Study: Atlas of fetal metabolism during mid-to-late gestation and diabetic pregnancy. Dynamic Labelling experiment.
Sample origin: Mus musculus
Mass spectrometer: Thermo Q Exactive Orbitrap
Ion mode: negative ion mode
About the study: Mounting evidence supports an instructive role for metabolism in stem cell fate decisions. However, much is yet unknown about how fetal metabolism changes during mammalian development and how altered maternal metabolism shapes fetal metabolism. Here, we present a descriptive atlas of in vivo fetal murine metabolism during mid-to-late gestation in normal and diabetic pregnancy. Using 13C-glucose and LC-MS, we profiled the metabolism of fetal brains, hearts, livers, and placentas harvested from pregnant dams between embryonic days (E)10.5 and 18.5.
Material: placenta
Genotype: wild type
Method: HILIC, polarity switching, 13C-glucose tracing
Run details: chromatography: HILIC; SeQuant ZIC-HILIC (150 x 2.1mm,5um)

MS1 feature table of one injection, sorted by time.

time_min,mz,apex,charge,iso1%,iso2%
9.83,318.0928,5.2e4,-,-,-
9.83,158.0806,5.2e4,-,-,-
9.83,797.0383,5.0e4,1,29,-
9.83,333.0272,4.4e4,-,-,-
9.83,704.0879,4.0e4,-,-,-
9.83,143.0445,3.6e4,-,-,-
9.83,699.0709,3.3e4,-,-,-
9.83,152.5331,3.0e4,-,-,-
9.83,610.0536,3.0e4,-,-,-
9.83,326.0414,3.0e4,-,-,-
9.83,228.0500,2.9e4,-,-,-
9.83,482.0993,2.8e4,-,-,-
9.83,791.0297,2.6e4,-,-,-
9.83,148.9509,2.0e4,-,-,-
9.83,193.0248,2.0e4,-,-,-
9.83,742.5829,1.9e4,-,-,-
9.83,146.0344,1.2e4,-,-,-
9.88,753.0739,2.1e5,1,26,13
9.88,162.9560,7.0e4,-,-,-
9.88,96.9622,6.5e4,-,-,-
9.88,291.0819,4.9e4,-,-,-
9.88,693.0631,3.8e4,-,-,-
9.88,297.0813,3.6e4,-,-,-
9.88,276.5569,3.6e4,-,-,-
9.88,769.0489,3.1e4,-,-,-
9.88,155.0445,2.7e4,-,-,-
9.88,819.0197,2.6e4,-,-,-
9.88,380.0134,2.3e4,-,-,-
9.88,215.0546,2.2e4,-,-,-
9.88,131.0347,2.2e4,-,-,-
9.88,96.9632,1.7e4,-,-,-
9.88,236.9867,1.6e4,-,-,-
9.88,239.0583,1.5e4,-,-,-
9.88,100.0024,1.2e4,-,-,-
9.93,387.0334,2.1e5,-,-,-
9.93,158.9329,2.0e5,-,-,-
9.93,194.9353,1.5e5,-,-,-
9.93,319.5649,1.4e5,-,-,-
9.93,98.9627,1.2e5,-,-,-
9.93,260.8721,1.2e5,-,-,-
